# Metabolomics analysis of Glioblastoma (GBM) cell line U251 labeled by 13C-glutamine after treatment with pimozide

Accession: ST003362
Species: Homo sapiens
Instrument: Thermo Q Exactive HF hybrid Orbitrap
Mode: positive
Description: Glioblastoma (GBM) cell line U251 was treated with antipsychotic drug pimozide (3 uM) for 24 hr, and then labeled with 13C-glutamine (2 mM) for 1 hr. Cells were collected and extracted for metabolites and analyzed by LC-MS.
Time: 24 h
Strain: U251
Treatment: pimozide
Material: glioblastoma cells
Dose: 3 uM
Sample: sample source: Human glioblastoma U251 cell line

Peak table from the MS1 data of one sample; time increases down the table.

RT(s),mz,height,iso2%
92,126.972,9.2e5,-
92,130.933,9.0e5,-
92,247.961,8.1e5,-
92,199.001,7.3e5,-
92,154.967,6.9e5,-
92,116.972,6.8e5,-
92,159.969,6.7e5,-
92,153.979,6.7e5,-
92,92.033,6.5e5,-
92,105.520,5.9e5,-
92,160.021,5.6e5,-
92,132.958,5.4e5,-
92,125.964,5.4e5,-
92,89.023,5.1e5,-
92,187.986,5.0e5,-
92,130.966,4.9e5,-
92,120.102,4.8e5,-
92,228.977,4.7e5,-
92,195.993,4.6e5,-
92,149.988,4.5e5,-
92,167.974,4.4e5,-
92,167.998,4.4e5,-
92,234.985,4.1e5,-
92,90.903,4.0e5,-
92,238.004,3.7e5,-
92,227.979,3.7e5,-
92,237.983,3.5e5,-
92,176.953,3.5e5,-
92,128.951,3.5e5,-
92,138.980,3.4e5,-
92,130.521,3.4e5,-
92,184.985,3.4e5,-
92,114.964,3.4e5,-
92,97.009,3.4e5,-
92,129.934,3.3e5,-
92,196.978,3.3e5,-
92,170.961,3.1e5,-
92,170.984,3.0e5,-
92,118.967,3.0e5,-
92,172.018,2.9e5,-
92,139.988,2.0e5,-
92,144.982,1.9e5,-
92,86.006,1.8e5,-
92,140.068,1.7e5,-
92,85.945,1.6e5,-
92,110.522,1.6e5,-
92,158.003,1.5e5,-
92,149.940,1.0e6,-
92,182.985,7.3e5,-
92,96.009,5.1e5,-
92,348.069,4.9e5,-
92,107.517,4.8e5,-
92,289.966,4.6e5,-
92,176.037,4.6e5,-
92,158.154,4.3e5,-
92,306.075,4.2e5,-
92,301.473,3.9e5,-
92,203.053,3.0e5,-
92,277.103,2.9e5,-
92,712.358,2.4e5,-
92,175.059,2.1e5,-
92,172.169,2.0e5,-
92,231.993,1.5e5,-
92,182.002,1.1e6,-
92,82.537,1.0e6,-
92,90.055,9.3e5,-
92,64.016,7.5e5,-
92,178.071,6.9e5,-
92,133.074,6.3e5,-
92,251.185,6.3e5,-
92,133.561,5.8e5,-
92,144.138,5.4e5,-
92,194.967,5.3e5,-
92,192.097,5.2e5,-
92,332.094,5.2e5,-
92,198.980,4.7e5,-
92,134.045,4.0e5,-
92,339.008,3.6e5,-
92,109.101,3.5e5,-
92,336.047,3.1e5,-
92,620.932,2.9e5,-
92,110.071,2.8e5,-
92,334.996,2.6e5,-
92,193.100,2.5e5,-
92,214.051,2.4e5,-
92,190.967,1.8e5,-
92,441.296,1.7e5,-
92,209.190,1.7e5,-
92,360.991,1.6e5,-
92,88.058,1.1e6,-
92,70.065,9.8e5,-
92,74.096,8.2e5,-
92,151.070,5.3e5,-
92,144.065,4.2e5,-
92,131.081,3.6e5,-
92,147.113,3.2e5,-
92,204.988,3.1e5,-
92,223.063,2.8e5,-
92,311.091,2.4e5,-
92,148.709,2.3e5,-
92,91.542,2.2e5,-
92,186.248,2.1e5,-
92,213.109,2.1e5,-
92,83.536,1.9e5,-
92,204.086,1.9e5,-
92,71.029,1.7e5,-
92,216.559,1.6e5,-
92,213.146,8.2e5,-
92,76.039,4.7e5,-
92,106.068,2.8e5,-
92,174.033,2.2e5,-
92,280.092,1.9e5,-
92,241.068,1.6e5,-
92,148.112,7.4e5,-
92,126.022,5.5e5,-
92,119.080,3.4e5,-
92,419.315,3.2e5,-
92,154.058,2.7e5,-
92,134.057,2.4e5,-
92,62.032,2.1e5,-
92,236.112,1.9e5,-
92,104.992,1.6e5,-
92,151.637,1.5e5,-
93,508.002,9.2e5,-
93,357.249,7.7e5,-
93,137.071,6.3e5,-
93,154.990,5.1e5,-
93,148.097,3.2e5,-
93,257.222,2.2e5,-
93,372.222,1.8e5,-
93,186.019,3.1e5,-
93,274.092,2.3e5,-
93,174.075,7.4e5,-
93,362.014,5.2e5,-
93,134.027,4.9e5,-
93,413.954,2.9e5,-
93,383.996,2.2e5,-
93,647.107,2.1e5,-
93,210.098,2.0e5,-
93,115.075,1.7e5,-
93,263.946,1.5e5,-
93,276.155,3.5e5,-
93,105.110,2.8e5,-
93,292.102,2.2e5,-
93,208.001,2.1e5,-
93,71.242,1.7e5,-
93,425.981,1.6e5,-
93,310.113,8.1e5,-
93,328.195,2.4e5,-
93,591.980,2.3e5,-
93,281.135,1.9e5,-
93,69.045,4.2e5,-
93,288.228,1.9e5,-
93,358.252,1.6e5,-
93,217.118,5.3e5,-
93,173.071,4.1e5,-
93,306.048,1.8e5,-
93,751.082,1.7e5,-
93,289.125,1.6e5,-
94,144.047,5.6e5,-
94,440.096,2.4e5,-
94,246.108,2.4e5,-
94,179.128,1.1e6,-
94,185.117,2.5e5,-
94,104.070,2.4e5,-
94,157.060,1.5e5,-
94,184.073,1.1e6,-
94,284.170,2.6e5,-
94,108.055,4.7e5,-
94,240.109,3.7e5,-
94,72.081,3.6e5,-
94,503.937,2.4e5,-
94,132.115,2.1e5,-
94,81.045,1.5e5,-
94,146.092,1.2e6,-
94,335.063,5.0e5,-
94,171.149,4.2e5,-
94,261.995,4.0e5,-
94,153.100,2.7e5,-
94,235.092,2.1e5,-
94,433.708,1.7e5,-
94,422.458,1.6e5,-
94,493.982,6.8e5,-
94,465.992,5.7e5,-
94,481.955,4.3e5,-
94,529.984,3.8e5,-
94,855.060,2.8e5,-
94,125.071,2.6e5,-
94,262.091,1.8e5,-
95,175.119,9.1e5,-
95,343.233,4.3e5,-
95,487.974,3.2e5,-
95,260.171,1.8e5,-
95,137.597,6.0e5,-
95,608.088,3.1e5,-
95,147.076,3.0e5,-
95,143.081,2.6e5,-
95,179.630,2.3e5,-
95,259.113,2.1e5,-
95,202.070,3.0e5,-
